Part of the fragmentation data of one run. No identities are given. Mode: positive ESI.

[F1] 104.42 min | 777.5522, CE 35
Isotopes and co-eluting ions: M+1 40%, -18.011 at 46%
# mz	I
546.354	2
578.315	3
600.529	2
614.072	6
615.543	41
616.643	100
628.662	3
639.527	3
670.533	3
705.541	2
706.536	6
719.610	3
723.598	6
724.672	12
741.888	6
742.582	14
759.764	9
760.656	10

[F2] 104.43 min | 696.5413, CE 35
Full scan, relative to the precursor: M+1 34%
# mz	I
261.269	6
276.347	4
277.237	5
337.375	6
351.343	19
353.382	10
369.342	6
437.305	8
489.461	13
491.323	8
507.434	6
515.448	7
520.503	4
529.439	50
531.103	5
547.568	9
551.588	8
571.516	15
593.605	4
611.440	51
613.565	21
629.520	100
646.523	17
647.576	54
660.432	20
664.573	14
665.497	19
678.326	17

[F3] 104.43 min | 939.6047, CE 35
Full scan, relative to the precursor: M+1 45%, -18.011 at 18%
# mz	I
355.381	13
402.897	8
447.839	13
473.563	9
495.339	9
523.303	7
579.571	16
597.524	21
615.610	27
655.869	16
657.013	26
683.406	8
695.556	11
712.289	30
723.441	29
753.877	11
777.398	100
817.625	8
821.668	16
824.062	17
826.392	9
872.436	12
875.568	63
882.127	21
903.513	34
906.960	15
907.613	41
921.928	23

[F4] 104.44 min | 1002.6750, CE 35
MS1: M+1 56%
# mz	I
295.250	11
397.422	28
496.524	23
553.527	23
567.546	6
615.616	100
629.571	36
641.422	61
706.538	29
738.403	34
793.897	34
894.193	21
956.725	23
983.749	33
984.845	27

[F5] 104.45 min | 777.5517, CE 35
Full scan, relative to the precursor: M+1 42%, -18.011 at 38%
# mz	I
553.020	3
613.861	3
615.550	27
616.546	100
628.561	5
632.709	2
706.657	9
724.612	5
741.828	7
742.604	7
759.681	5
760.676	12

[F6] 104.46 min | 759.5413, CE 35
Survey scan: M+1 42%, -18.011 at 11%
# mz	I
323.197	5
337.377	7
341.303	6
369.425	9
419.787	3
433.335	5
437.402	4
443.393	7
445.447	4
461.493	7
477.120	6
479.304	8
481.542	4
515.523	6
521.498	3
543.385	3
597.807	4
613.508	5
615.817	4
635.516	3
651.468	6
681.362	17
687.529	8
693.591	20
705.589	80
723.598	52
741.522	100
742.286	3

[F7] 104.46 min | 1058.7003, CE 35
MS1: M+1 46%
# mz	I
405.472	61
436.067	100
613.139	54
840.044	71
885.373	23
920.971	51
980.585	60
1013.974	66

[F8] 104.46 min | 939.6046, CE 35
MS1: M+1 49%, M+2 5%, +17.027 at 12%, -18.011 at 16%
# mz	I
363.221	13
431.161	44
510.791	36
577.445	34
593.384	23
615.583	100
626.292	21
655.649	19
687.198	11
693.449	10
715.533	27
759.538	75
777.204	24
821.096	23
835.423	12
847.048	20
851.731	7
871.975	7
872.665	11
874.954	13
875.837	9
889.002	6
907.298	18

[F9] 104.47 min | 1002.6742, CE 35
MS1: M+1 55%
# mz	I
367.155	22
428.417	63
460.033	24
465.264	67
479.218	23
496.396	18
509.520	22
517.582	15
616.054	59
616.719	42
629.593	100
650.641	36
655.744	20
673.703	42
689.754	98
692.557	30
703.898	42
804.347	95
830.723	39
834.786	16
874.476	45
884.638	52
907.000	24
935.006	56
946.593	29
952.749	84
984.984	77

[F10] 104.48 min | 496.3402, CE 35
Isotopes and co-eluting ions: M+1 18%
# mz	I
184.056	88
465.271	2
478.393	100
479.274	5

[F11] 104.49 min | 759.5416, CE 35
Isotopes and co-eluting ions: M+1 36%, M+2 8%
# mz	I
323.246	7
337.226	7
349.221	5
351.328	7
369.229	12
387.238	5
443.429	16
461.448	18
479.368	16
547.552	5
587.731	6
596.943	5
603.635	4
609.472	4
613.437	8
618.479	8
628.448	4
639.710	5
645.653	3
651.523	6
667.441	5
669.507	5
681.673	11
687.690	5
693.495	31
705.685	100
723.551	83
741.453	82

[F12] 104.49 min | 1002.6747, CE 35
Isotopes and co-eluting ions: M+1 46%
# mz	I
407.475	29
463.375	100
519.383	26
548.628	27
552.322	86
629.766	79
640.677	22
688.651	30
718.362	20
722.572	16
743.171	20
773.747	52
833.844	52
840.720	82
843.899	76
928.666	44
935.087	23
939.094	27
953.214	23
967.871	34
984.502	24

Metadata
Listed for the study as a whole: food metagenome, blank sample
Mass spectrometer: LTQ-FT (Thermo Fisher Scientific)
Sample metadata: food: Bread; organism: food metagenome
Project: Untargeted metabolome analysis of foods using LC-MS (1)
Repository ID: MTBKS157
